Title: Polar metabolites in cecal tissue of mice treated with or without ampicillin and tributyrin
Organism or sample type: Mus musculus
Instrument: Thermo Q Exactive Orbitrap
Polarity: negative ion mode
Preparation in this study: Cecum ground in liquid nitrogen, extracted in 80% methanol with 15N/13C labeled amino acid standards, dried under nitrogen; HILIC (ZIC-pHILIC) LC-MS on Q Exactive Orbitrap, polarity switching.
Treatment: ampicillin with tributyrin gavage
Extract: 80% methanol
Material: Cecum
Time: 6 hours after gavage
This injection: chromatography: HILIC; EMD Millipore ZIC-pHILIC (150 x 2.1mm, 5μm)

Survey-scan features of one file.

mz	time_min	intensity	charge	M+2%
106.041	0.83	7.6e6	-	-
65.014	0.83	5.3e5	-	-
106.041	1.03	1.2e7	1	1
107.036	1.03	1.8e6	1	-
109.041	1.03	8.9e5	1	-
110.036	1.03	7.5e5	-	-
132.057	1.03	7.3e5	-	-
145.052	1.03	6.7e5	-	-
92.026	1.03	5.5e5	-	-
91.030	1.03	5.2e5	-	-
751.529	1.89	5.3e6	1	21
843.517	1.89	2.0e6	1	-
685.518	1.89	1.2e6	1	23
721.482	1.89	1.1e6	1	-
489.278	1.89	8.8e5	1	-
776.527	1.89	7.2e5	-	-
735.534	1.89	6.3e5	1	-
711.534	1.89	6.1e5	1	-
777.544	1.89	6.0e5	-	-
465.304	1.92	1.6e8	1	3
865.503	1.92	2.4e7	1	26
699.497	1.92	1.5e7	1	-
819.518	1.92	1.1e7	1	25
701.513	1.92	1.1e7	1	11
817.503	1.92	9.9e6	1	-
727.529	1.92	7.7e6	1	-
723.498	1.92	6.4e6	1	-
473.282	1.92	4.5e6	1	6
725.513	1.92	4.1e6	1	-
841.503	1.92	3.0e6	1	-
479.320	1.92	2.6e6	1	-
673.482	1.92	2.0e6	1	-
750.515	1.92	1.5e6	-	-
791.487	1.92	1.3e6	1	-
697.482	1.92	1.3e6	1	-
491.320	1.92	9.5e5	1	-
839.487	1.92	8.8e5	1	-
707.503	1.92	8.5e5	1	-
493.336	1.92	7.4e5	1	-
653.302	1.92	7.0e5	1	-
778.542	1.92	5.6e5	-	-
683.502	1.92	5.3e5	1	-
298.943	1.94	1.4e6	1	4
463.288	1.95	6.2e6	1	-
477.304	1.95	3.6e6	1	-
793.503	1.95	2.6e6	-	-
815.487	1.95	1.1e6	1	-
507.315	1.98	1.2e6	1	-
479.284	1.98	7.0e5	-	-
495.315	2.01	6.5e5	1	-
827.476	2.01	5.5e5	1	-
279.163	2.06	6.3e5	1	-
697.294	2.07	4.2e6	1	8
509.331	2.07	1.1e6	-	-
640.400	2.07	7.4e5	1	-
106.041	2.09	1.8e7	-	-
265.148	2.09	1.7e7	1	4
311.169	2.09	8.0e6	1	4
325.184	2.09	7.6e6	1	5
297.153	2.09	4.6e6	1	4
339.200	2.09	2.6e6	1	5
107.036	2.09	2.3e6	-	-
307.158	2.09	1.5e6	1	12
109.041	2.09	1.3e6	-	-
145.052	2.09	1.1e6	-	-
293.143	2.09	1.1e6	1	13
110.036	2.09	1.1e6	-	-
293.179	2.09	9.5e5	1	-
363.018	2.09	8.0e5	1	-
92.026	2.09	7.6e5	-	-
91.030	2.09	7.5e5	-	-
681.297	2.10	1.2e7	1	9
655.422	2.10	2.8e6	1	13
481.299	2.10	1.8e6	1	-
840.558	2.10	1.7e6	1	-
794.506	2.10	1.6e6	-	-
700.437	2.10	7.2e5	1	-
686.422	2.10	6.9e5	-	-
778.512	2.10	6.6e5	1	-
462.327	2.10	6.2e5	-	-
362.237	2.12	1.0e6	1	-
386.237	2.12	8.2e5	1	-
388.253	2.12	7.4e5	1	-
275.169	2.12	6.4e5	1	-
347.023	2.12	5.8e5	1	-
745.503	2.13	9.5e6	-	-
769.503	2.13	3.2e6	-	-
797.534	2.13	1.5e6	1	-
795.516	2.13	1.4e6	1	-
719.489	2.13	1.2e6	-	-
490.357	2.13	9.0e5	1	-
743.487	2.13	6.6e5	-	-
446.331	2.13	5.4e5	-	-
759.518	2.13	5.3e5	-	-
283.264	2.15	4.5e7	1	2
303.233	2.15	9.3e6	1	2
327.233	2.15	7.1e6	1	3
420.250	2.15	3.1e6	1	4
374.245	2.15	2.9e6	-	-
329.249	2.15	1.2e6	1	-
